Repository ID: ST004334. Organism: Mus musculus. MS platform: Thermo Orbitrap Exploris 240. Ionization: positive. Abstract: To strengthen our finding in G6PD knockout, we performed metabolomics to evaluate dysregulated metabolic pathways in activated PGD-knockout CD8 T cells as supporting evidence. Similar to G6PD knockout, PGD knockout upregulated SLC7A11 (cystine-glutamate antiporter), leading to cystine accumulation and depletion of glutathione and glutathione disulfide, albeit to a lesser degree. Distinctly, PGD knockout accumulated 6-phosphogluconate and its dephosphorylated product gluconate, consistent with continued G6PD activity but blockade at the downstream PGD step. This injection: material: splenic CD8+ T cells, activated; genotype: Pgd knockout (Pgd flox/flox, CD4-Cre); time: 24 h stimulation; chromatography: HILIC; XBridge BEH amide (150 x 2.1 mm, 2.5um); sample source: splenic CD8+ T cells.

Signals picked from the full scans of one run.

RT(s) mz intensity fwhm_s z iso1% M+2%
182 192.102 6.3e6 8 - - -
182 156.138 3.0e6 8 1 10 13
183 160.076 8.3e5 30 1 9 -
184 367.180 2.7e6 18 1 17 4
184 703.576 2.0e6 10 1 42 10
184 258.279 1.7e6 10 1 14 -
185 194.081 1.8e6 15 1 8 -
185 193.105 7.5e5 20 - - -
186 687.216 7.8e5 10 1 38 -
187 270.316 1.3e7 9 1 20 1
187 123.055 1.8e6 4 1 9 -
189 123.055 3.2e6 4 1 5 -
190 139.123 1.8e6 3 - - -
191 157.134 8.2e6 3 1 8 -
192 139.123 7.0e6 5 1 8 -
192 182.165 8.7e5 6 - - -
195 192.102 3.2e6 6 - - -
195 332.331 1.3e6 15 1 22 2
197 195.123 4.2e6 6 - - -
201 157.133 1.4e7 7 1 8 -
201 139.123 1.3e7 5 1 8 -
201 210.196 3.7e6 15 1 11 -
201 185.165 3.1e6 7 1 9 -
201 122.096 1.6e6 7 - - -
201 182.165 1.6e6 8 1 6 -
201 183.149 1.0e6 16 1 6 -
201 167.154 7.7e5 8 1 7 -
201 184.181 7.0e5 8 1 5 -
206 180.102 2.5e6 8 - - -
207 122.096 2.9e6 8 - - -
210 150.128 1.3e6 12 - - -
210 178.159 1.1e6 13 - - -
212 195.123 3.8e6 18 - - -
212 164.143 1.5e6 13 - - -
217 355.063 1.3e6 36 1 18 3
219 144.982 8.3e5 19 - - -
224 123.055 2.9e6 14 1 5 -
225 195.123 5.6e6 20 - - -
229 122.096 5.2e6 8 - - -
230 164.143 2.1e6 19 - - -
230 185.165 2.0e6 10 - - -
230 140.126 7.4e5 10 - - -
230 158.137 6.8e5 8 - - -
232 122.096 7.2e6 5 - - -
232 201.241 1.8e6 26 - - -
233 150.128 2.9e6 23 1 11 -
233 178.159 2.2e6 23 - - -
233 136.112 1.7e6 24 - - -
236 122.096 1.1e7 5 1 8 -
236 157.134 1.1e7 11 1 7 -
236 210.197 3.7e6 12 1 11 -
236 182.165 1.2e6 11 - - -
236 144.982 1.1e6 5 - - -
236 183.149 8.3e5 11 - - -
237 380.164 4.6e6 4 1 17 4
237 164.143 3.7e6 5 1 10 -
237 238.090 3.0e6 7 1 9 3
237 178.159 2.9e6 4 1 10 -
237 335.106 2.2e6 5 1 16 -
237 240.180 1.7e6 13 - - -
237 284.207 1.5e6 12 - - -
237 300.217 1.2e6 4 1 13 -
237 176.071 1.1e6 5 1 12 7
237 532.106 7.4e5 4 1 29 -
238 309.127 8.9e7 5 1 17 4
238 367.180 3.3e6 4 1 19 -
238 617.247 1.3e6 3 - - -
238 367.115 1.2e6 5 1 14 -
238 175.087 1.1e6 4 1 9 -
238 190.090 1.1e6 5 - - -
238 192.159 7.6e5 3 - - -
238 517.331 7.6e5 4 1 25 -
238 768.555 4.1e6 5 1 48 13
238 249.135 2.9e6 4 1 12 -
238 832.586 2.5e6 5 1 55 -
238 766.540 2.2e6 5 1 47 -
238 176.074 2.1e6 16 1 7 4
238 858.602 1.9e6 5 1 56 -
238 138.091 1.8e6 5 - - -
238 886.633 1.8e6 5 1 55 27
238 740.524 1.6e6 5 1 41 -
238 724.529 1.5e6 5 1 43 12
238 860.617 1.3e6 5 1 55 -
238 764.524 1.3e6 5 1 47 -
238 792.555 1.2e6 5 1 54 -
238 794.570 1.1e6 5 1 48 -
238 748.529 1.1e6 7 1 49 -
238 750.545 1.0e6 5 1 48 -
238 752.561 9.9e5 5 1 49 17
238 790.539 9.6e5 5 1 50 -
238 189.058 8.0e5 5 - - -
238 862.633 6.9e5 5 1 55 -
239 782.570 2.6e7 5 1 50 -
239 810.600 2.3e7 6 1 48 22
239 808.585 1.8e7 5 1 51 -
239 806.571 5.3e6 5 1 50 -
239 834.601 5.0e6 5 1 53 -
239 836.616 4.7e6 6 1 49 -
239 780.556 2.1e6 5 1 47 -
239 838.632 2.1e6 6 1 51 15
